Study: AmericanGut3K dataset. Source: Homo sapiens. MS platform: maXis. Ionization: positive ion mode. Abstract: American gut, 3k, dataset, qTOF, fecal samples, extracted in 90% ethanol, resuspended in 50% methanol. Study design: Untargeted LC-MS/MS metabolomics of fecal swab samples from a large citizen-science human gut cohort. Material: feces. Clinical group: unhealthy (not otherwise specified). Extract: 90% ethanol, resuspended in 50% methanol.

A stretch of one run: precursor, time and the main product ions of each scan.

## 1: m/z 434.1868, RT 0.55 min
84.0787 8; 116.0735 8; 127.0868 7; 140.0686 8; 145.0500 7; 159.0621 11; 169.0972 8; 178.0028 9; 214.0307 14; 218.0921 7; 235.0497 10; 311.9668 7; 326.7407 7; 359.0741 8; 416.1637 9; 419.1368 8; 419.1668 13; 434.1885 100

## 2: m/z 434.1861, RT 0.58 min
169.0979 13; 199.1639 8; 201.0015 13; 201.0681 9; 207.0620 8; 217.0930 8; 237.0063 8; 260.1430 10; 262.1256 8; 296.0313 8; 319.0318 12; 321.0003 9; 323.1566 15; 373.0916 12; 386.9542 11; 392.1717 9; 432.1673 17; 434.1858 100

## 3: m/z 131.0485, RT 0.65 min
84.0825 7; 84.9581 9; 86.0802 8; 86.0953 15; 103.0525 100; 104.0544 10; 114.0232 10; 122.0159 8; 131.0448 17

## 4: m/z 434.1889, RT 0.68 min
116.0690 4; 127.0876 10; 138.0676 5; 139.0799 4; 150.0010 5; 169.0953 17; 236.1292 5; 272.1450 5; 274.1239 6; 289.1736 4; 307.7920 5; 323.1582 7; 325.1468 5; 326.0282 6; 342.9885 4; 348.1546 4; 427.9590 5; 434.1839 100

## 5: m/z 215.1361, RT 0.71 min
116.0698 100; 132.9057 9; 133.9212 11; 144.9543 11; 170.0735 8; 170.9992 6; 171.1454 6; 174.9909 6; 176.9884 6; 179.0621 6; 186.0633 9; 192.9572 6; 199.1843 6; 215.1389 33

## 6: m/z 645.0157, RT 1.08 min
225.9514 35; 263.0748 24; 279.9548 35; 341.9667 46; 400.9847 38; 437.4828 28; 456.9105 27; 459.1436 49; 500.8588 25; 522.4146 45; 553.9802 34; 568.0252 30; 586.0296 30; 602.0574 27; 621.8691 41; 631.3381 32; 641.5167 37; 645.0141 100

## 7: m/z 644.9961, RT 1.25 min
87.0948 77; 295.0551 89; 310.0195 74; 330.9434 71; 357.2416 66; 372.7567 57; 377.9436 60; 416.9691 54; 428.0093 63; 428.8527 69; 440.9038 100; 491.3242 69; 539.9899 71; 559.1080 57; 574.0391 54; 615.4332 63; 622.0044 60; 641.9879 74

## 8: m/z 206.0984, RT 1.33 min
115.0442 5; 117.0590 3; 118.0629 4; 130.0638 4; 132.0803 14; 143.0759 6; 144.0479 4; 144.0786 16; 145.9219 3; 146.0609 40; 147.0620 4; 147.9957 4; 155.0576 4; 159.0930 6; 162.0142 3; 170.0593 4; 184.9678 4; 188.0700 100

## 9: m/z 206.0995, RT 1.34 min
91.0532 2; 117.0559 2; 118.0663 10; 119.0660 2; 130.0646 2; 132.0808 5; 139.0164 2; 142.0736 2; 143.0740 3; 144.0821 10; 146.0606 35; 148.9561 2; 151.0910 2; 159.0925 5; 160.0953 4; 188.0704 100; 189.0743 9

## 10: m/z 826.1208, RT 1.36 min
188.0707 17; 189.0707 8; 205.0997 33; 244.9160 8; 247.8404 10; 247.9345 12; 265.9477 9; 267.9409 9; 351.9565 12; 358.9405 14; 393.9652 8; 540.0109 16; 558.0256 12; 561.8504 7; 599.2917 8; 622.0324 100; 623.0281 13; 782.4104 9

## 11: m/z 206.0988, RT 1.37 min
115.0560 2; 116.0566 2; 117.0705 2; 118.0644 5; 119.0678 2; 132.0829 6; 140.0964 2; 142.0649 4; 143.0739 4; 144.0819 16; 146.0597 26; 159.0921 10; 170.0625 7; 188.0700 100; 189.0746 11

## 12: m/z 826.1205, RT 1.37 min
188.0751 7; 189.0795 8; 205.0963 40; 228.9718 12; 229.0300 8; 248.9163 7; 367.4536 7; 510.2090 7; 540.0097 7; 540.0744 7; 602.9761 8; 606.8319 7; 620.8329 8; 622.0282 100; 623.0333 16; 623.4800 8; 627.8914 9; 725.0236 8

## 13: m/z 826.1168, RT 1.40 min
118.0632 5; 160.0919 5; 188.0686 17; 198.1078 6; 205.0963 55; 206.1098 8; 331.9613 6; 336.9517 5; 360.9556 5; 393.9679 5; 395.4753 5; 455.9925 7; 481.4417 4; 558.0210 6; 593.5113 7; 622.0309 100; 623.0278 14; 644.0193 4

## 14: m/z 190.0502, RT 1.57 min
97.9894 7; 105.9280 10; 120.9685 12; 121.9630 8; 130.0283 7; 146.0827 12; 167.9765 6; 168.0056 12; 168.9760 5; 180.9310 9; 190.0509 100

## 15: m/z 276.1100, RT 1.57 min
102.9664 43; 129.0985 45; 229.1340 38; 238.0746 64; 248.8934 70; 249.0603 100; 272.0052 51; 274.3229 45

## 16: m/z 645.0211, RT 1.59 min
262.1014 25; 266.9246 25; 357.9834 32; 392.9626 22; 445.8874 29; 446.5459 45; 499.2347 23; 530.8933 22; 550.9879 22; 622.0262 23; 643.0429 36; 645.0126 100

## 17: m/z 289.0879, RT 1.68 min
143.0067 9; 156.1042 9; 160.0730 8; 162.0873 8; 202.0589 6; 203.0541 6; 214.0321 7; 221.0103 8; 221.0679 11; 227.0916 6; 250.0988 10; 251.0820 16; 252.9331 9; 265.9015 10; 266.9010 7; 272.2115 6; 280.8180 9; 289.0894 100

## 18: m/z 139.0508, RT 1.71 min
95.9699 3; 111.9661 3; 113.0375 3; 116.9632 6; 119.0016 7; 122.0393 4; 126.0444 15; 126.9723 4; 132.9529 3; 134.9750 4; 135.0481 11; 137.0543 3; 139.0502 100

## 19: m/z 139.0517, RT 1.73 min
100.9922 7; 112.9431 8; 113.0300 7; 114.9681 7; 122.0415 6; 124.9861 6; 126.0465 18; 135.0498 17; 136.0461 10; 139.0525 100

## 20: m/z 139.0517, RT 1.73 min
91.0209 3; 96.9365 3; 113.0340 6; 116.0247 3; 116.9643 8; 121.0628 2; 125.9574 3; 126.0424 28; 126.9698 4; 128.9391 5; 135.0497 12; 137.0077 5; 139.0518 100

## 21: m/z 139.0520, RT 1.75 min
98.0232 4; 100.9900 5; 104.0300 12; 116.9680 6; 117.0365 6; 119.0016 4; 126.0419 10; 127.8957 4; 127.9810 5; 139.0503 100

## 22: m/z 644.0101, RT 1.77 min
218.9060 10; 228.9259 6; 313.1064 15; 385.3948 7; 399.9727 6; 400.4193 10; 405.2072 8; 439.1819 10; 494.7787 6; 513.4118 10; 524.0028 8; 545.6024 8; 555.9633 8; 574.0742 9; 586.2098 7; 602.0302 7; 641.0028 20; 644.0152 100

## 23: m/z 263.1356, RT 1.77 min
86.0945 2; 133.0053 3; 144.0744 2; 150.0856 3; 163.0472 3; 163.9149 2; 178.2138 3; 179.0212 3; 181.0856 2; 252.2184 4; 261.0658 4; 261.1303 100; 263.1355 35

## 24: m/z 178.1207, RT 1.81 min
86.0976 5; 119.0456 16; 120.0485 6; 132.0100 11; 149.0125 8; 156.9749 8; 167.0266 13; 178.1237 100

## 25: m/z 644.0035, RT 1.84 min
228.9083 32; 270.9164 41; 319.1297 50; 352.9445 27; 353.0518 32; 408.2309 36; 413.9812 32; 429.7967 28; 450.1014 47; 465.5537 51; 524.1961 32; 542.1525 27; 546.3090 42; 569.0276 35; 602.0266 100; 622.0245 69; 640.9335 28; 641.0016 49

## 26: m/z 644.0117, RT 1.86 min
220.9578 9; 237.0230 7; 279.1002 7; 340.2321 9; 368.9816 12; 371.9799 8; 463.5408 9; 522.8606 9; 529.0262 8; 537.9897 7; 547.5397 10; 558.5158 12; 586.8486 10; 598.5811 10; 606.9524 13; 641.2597 7; 641.7427 7; 644.0096 100

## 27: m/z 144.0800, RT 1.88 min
83.0842 4; 117.0537 6; 117.9814 5; 127.0699 5; 127.9771 7; 144.0794 100

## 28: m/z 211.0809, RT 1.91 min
84.9608 6; 97.9884 7; 122.9595 8; 125.9895 7; 150.0893 6; 155.9713 5; 170.9568 7; 186.9850 13; 193.1249 11; 211.0824 100

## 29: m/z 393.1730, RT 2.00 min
135.0826 5; 153.0269 6; 182.0869 7; 193.0749 7; 208.9970 10; 216.0905 6; 223.0128 6; 230.0417 6; 249.1626 6; 254.0607 8; 261.1397 11; 305.1597 13; 329.1572 5; 341.8471 7; 365.1984 11; 369.4529 7; 391.1683 10; 393.1752 100

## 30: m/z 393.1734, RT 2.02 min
84.0539 5; 109.0952 7; 172.1154 5; 179.1163 5; 189.0420 6; 199.1618 6; 240.0504 5; 242.0089 5; 242.9253 5; 242.9598 5; 257.1608 6; 261.1286 7; 262.1433 5; 267.0231 5; 305.1536 11; 338.0052 5; 391.2129 5; 393.1723 100

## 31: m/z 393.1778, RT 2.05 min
102.9711 9; 156.9259 9; 165.9392 8; 172.0322 8; 173.0445 7; 176.0693 7; 185.0710 8; 227.1027 7; 238.9548 9; 278.8972 9; 278.9486 9; 285.1198 8; 300.1579 10; 305.1643 17; 367.1557 9; 391.0880 9; 391.1429 8; 393.1732 100

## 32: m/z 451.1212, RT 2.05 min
113.0674 7; 123.0501 7; 142.9379 9; 178.0516 7; 233.1374 7; 253.0182 12; 259.1248 7; 300.0078 9; 331.1796 15; 332.1749 7; 343.0811 8; 376.4543 11; 387.2357 8; 393.0947 8; 405.2212 7; 409.3151 12; 435.2433 8; 451.1234 100

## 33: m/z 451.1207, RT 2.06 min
116.0701 7; 153.1476 9; 169.0740 5; 185.0096 5; 237.0556 5; 246.9219 6; 260.3101 6; 291.0391 8; 316.1601 8; 319.0375 6; 323.1082 6; 371.1628 12; 378.1521 7; 379.1520 5; 403.1329 6; 420.5109 6; 448.1909 6; 451.1208 100

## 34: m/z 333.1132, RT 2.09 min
84.9586 9; 121.0661 12; 130.0142 8; 135.0437 8; 158.1078 9; 183.1623 10; 199.1746 12; 203.0594 9; 207.0524 8; 216.0633 7; 223.9995 8; 227.2120 15; 247.0477 8; 266.1270 11; 273.1278 9; 297.1385 7; 312.1414 14; 333.1122 100

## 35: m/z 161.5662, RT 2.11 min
84.0804 10; 91.0203 8; 100.9875 13; 104.0284 18; 112.9921 9; 113.0406 26; 119.0028 9; 121.0323 9; 122.0413 10; 126.0422 35; 135.0481 10; 139.0536 100; 140.0470 8; 142.9992 11; 145.0158 12; 146.0210 11; 148.0560 59; 152.0592 8

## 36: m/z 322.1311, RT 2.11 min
84.0432 2; 175.0588 2; 189.0381 2; 262.1324 7; 277.1011 3; 296.1360 3; 298.9603 2; 298.9876 3; 319.1415 3; 320.1389 100; 320.1885 2; 322.1320 7

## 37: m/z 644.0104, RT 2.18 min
219.0799 8; 281.0200 10; 282.9249 8; 306.0791 7; 343.2114 8; 357.0878 7; 386.2078 8; 433.9966 9; 493.1464 7; 500.5439 7; 503.1588 10; 504.1570 9; 505.0729 9; 549.1277 8; 549.7454 8; 602.0250 17; 607.2130 10; 644.0097 100

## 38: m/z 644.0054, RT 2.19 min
147.1166 12; 227.1015 9; 246.0215 8; 263.1061 9; 279.0280 8; 296.7340 16; 314.1358 8; 358.0111 9; 359.0819 8; 396.1089 10; 438.1385 8; 448.0622 9; 460.4375 11; 480.5488 9; 512.2524 11; 529.8282 9; 531.2226 12; 644.0058 100

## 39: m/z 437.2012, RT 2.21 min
179.0766 7; 231.0693 10; 242.8443 7; 248.9218 5; 268.0886 7; 271.0817 6; 272.0696 6; 275.1020 5; 305.1608 16; 306.0773 5; 349.1862 39; 350.1852 12; 363.0282 7; 418.1988 8; 421.1375 8; 423.7896 7; 435.2095 6; 437.1998 100

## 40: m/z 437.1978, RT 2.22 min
133.0849 3; 154.0583 3; 193.1461 4; 199.0781 3; 199.1200 2; 229.1644 2; 257.0654 2; 272.1354 3; 280.8536 2; 285.1045 3; 305.1533 5; 349.1844 9; 350.1900 4; 376.1014 3; 388.8585 3; 418.2611 3; 435.2023 4; 437.1974 100

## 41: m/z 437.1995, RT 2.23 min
95.0828 4; 162.0712 4; 185.1579 4; 258.0062 4; 266.1189 4; 295.1246 4; 318.0331 4; 332.0383 5; 335.1431 5; 349.1322 4; 350.1800 4; 354.9904 3; 414.9882 5; 418.1996 6; 422.9781 6; 425.2463 4; 435.1516 4; 437.1982 100

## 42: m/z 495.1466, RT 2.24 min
83.0514 3; 151.0370 3; 153.0251 3; 210.0131 4; 218.1080 3; 245.0319 3; 258.1043 4; 287.1476 7; 313.9874 3; 331.1665 3; 333.0782 3; 341.2497 5; 375.1998 11; 375.2495 3; 492.7947 5; 493.1775 5; 493.5475 3; 495.1473 100

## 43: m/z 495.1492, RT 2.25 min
82.0292 2; 112.9898 3; 151.0396 3; 159.0099 2; 178.0830 3; 234.8102 3; 243.1211 4; 263.1352 3; 265.1205 3; 287.1478 4; 368.8514 3; 375.1959 12; 376.2014 4; 381.1318 3; 386.1405 3; 446.7696 3; 493.2231 3; 495.1490 100

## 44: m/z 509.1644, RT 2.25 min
148.0581 9; 183.0668 8; 202.9128 9; 223.0449 9; 281.8381 11; 297.1177 10; 312.9976 11; 327.1434 10; 371.1268 11; 393.1157 8; 401.0960 10; 410.1874 10; 429.1761 17; 446.2086 12; 460.0880 10; 505.0780 8; 506.2635 9; 509.1652 100

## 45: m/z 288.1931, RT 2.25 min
75.0531 20; 86.0953 44; 116.0686 100; 117.0692 22; 129.1024 22; 138.1312 17; 143.1023 15; 143.1198 19; 144.0941 14; 144.9797 15; 149.0252 23; 157.0937 17; 224.9862 24; 225.1006 18; 227.2009 40; 272.1226 17; 272.1676 16; 281.8178 15

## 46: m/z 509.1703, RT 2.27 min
224.9114 7; 237.0181 8; 237.1362 8; 257.0758 8; 262.1107 7; 265.1050 7; 313.1349 7; 326.1153 7; 342.8698 7; 359.1068 7; 363.1939 6; 415.0313 8; 415.1855 7; 424.9875 6; 429.1855 10; 447.1866 7; 507.2413 13; 509.1694 100

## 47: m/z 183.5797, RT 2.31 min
100.9882 3; 113.0353 3; 113.8557 3; 117.0383 6; 119.0024 3; 125.0423 3; 126.0431 10; 139.0513 37; 141.9559 3; 145.0172 9; 147.0471 2; 148.0561 25; 159.9680 7; 161.0648 100; 163.0271 8; 164.0285 3; 177.9752 3; 181.0370 9

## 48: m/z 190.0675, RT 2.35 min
98.9762 2; 100.9954 4; 121.9611 4; 126.0436 8; 129.0811 3; 132.9615 2; 135.0468 7; 139.0516 11; 145.0189 3; 146.0614 6; 147.0344 3; 155.9725 3; 160.0481 3; 161.0663 35; 168.0538 8; 168.9997 4; 182.0775 4; 190.0673 100

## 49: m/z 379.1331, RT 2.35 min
145.0157 2; 207.0529 4; 210.0735 3; 233.0711 4; 277.0964 4; 291.1088 2; 319.1356 28; 363.0313 2; 377.0822 3; 377.1415 100; 379.1335 48

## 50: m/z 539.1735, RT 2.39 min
132.1004 1; 146.9733 2; 243.1298 1; 267.1958 1; 269.1285 1; 298.1545 2; 315.0447 2; 375.1956 3; 416.2072 1; 419.2265 12; 437.2337 1; 438.2518 2; 439.2317 1; 527.5145 2; 531.8820 2; 536.2375 1; 537.2206 2; 539.1756 100

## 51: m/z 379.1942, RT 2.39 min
118.0883 6; 122.0666 7; 130.9648 5; 196.0826 5; 217.1007 5; 230.1229 5; 235.1103 7; 239.1115 5; 249.0604 5; 255.9482 5; 274.9554 5; 317.0696 6; 332.1757 5; 337.1062 5; 357.9993 10; 370.2018 5; 377.1389 35; 379.1950 100

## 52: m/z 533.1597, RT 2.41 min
163.0904 3; 179.0821 4; 189.0456 6; 233.0717 4; 251.0775 5; 277.0999 4; 303.1002 3; 437.2367 100; 437.6860 3; 438.2383 14; 451.1991 4; 451.2349 5; 452.6611 4; 453.2055 14; 467.1957 4; 503.1495 3; 531.2099 3; 533.1602 40

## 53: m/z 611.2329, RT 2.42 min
175.1110 8; 177.0675 9; 233.0693 9; 241.0793 12; 248.0833 12; 254.0063 9; 287.1068 10; 325.0163 11; 349.1800 9; 390.0963 8; 397.2144 8; 424.9778 8; 439.0849 8; 443.6633 8; 447.0782 9; 536.5771 8; 609.2153 26; 611.2365 100

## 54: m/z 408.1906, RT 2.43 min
89.0597 5; 140.0714 5; 149.1305 5; 155.1091 6; 245.1547 5; 248.1346 6; 265.1661 5; 300.7206 5; 305.1547 8; 337.2097 5; 351.1248 7; 363.1586 8; 364.1586 5; 368.9102 6; 376.0364 7; 391.2060 6; 406.0653 7; 408.1887 100

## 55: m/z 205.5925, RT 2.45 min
100.0310 4; 100.9911 3; 118.1203 3; 126.0438 14; 132.0402 2; 139.0502 27; 143.0005 3; 145.0170 14; 148.0557 14; 161.0110 2; 161.0650 81; 163.0280 35; 164.0356 3; 174.0779 3; 181.0358 16; 182.0100 2; 183.0778 100; 189.0440 16

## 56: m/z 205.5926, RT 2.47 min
89.0602 3; 108.0431 3; 126.0438 7; 139.0522 29; 145.0150 14; 148.0569 18; 161.0652 80; 162.0682 3; 163.0274 26; 174.0719 5; 181.0388 11; 181.8414 3; 183.0784 100; 184.0808 5; 185.0736 3; 189.0437 18; 190.0445 3

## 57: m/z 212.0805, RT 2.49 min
97.0686 3; 104.0220 3; 117.0379 5; 135.0478 3; 138.0514 3; 139.0512 9; 146.0414 3; 147.0353 5; 148.0575 6; 161.0647 26; 163.0260 8; 174.0746 4; 178.9990 4; 182.0609 5; 183.0769 28; 190.0552 4; 207.0590 6; 212.0811 100

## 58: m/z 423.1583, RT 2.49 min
84.0451 3; 134.1046 2; 136.0750 4; 177.0422 3; 186.0874 3; 207.0558 6; 219.0858 3; 231.0955 4; 234.0562 3; 251.0840 5; 277.0973 4; 305.1606 6; 321.1154 5; 336.0843 4; 363.1575 18; 381.1175 3; 421.1675 71; 423.1594 100

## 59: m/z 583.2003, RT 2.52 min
124.9988 2; 246.9196 3; 264.1905 4; 389.0465 3; 389.0783 4; 441.5028 2; 463.2529 11; 464.2514 4; 465.2570 3; 481.2567 5; 482.2756 3; 483.2627 2; 504.2386 2; 527.2734 3; 531.5219 2; 580.2353 3; 581.1647 4; 583.2015 100

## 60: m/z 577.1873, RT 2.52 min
97.0625 4; 99.0482 4; 134.0595 4; 145.0995 4; 151.0754 6; 160.0497 4; 207.0542 9; 263.0548 4; 278.0990 4; 336.1945 5; 347.0018 4; 366.1440 8; 480.1236 4; 481.1974 7; 481.2626 100; 482.2592 22; 511.2921 5; 577.1834 34
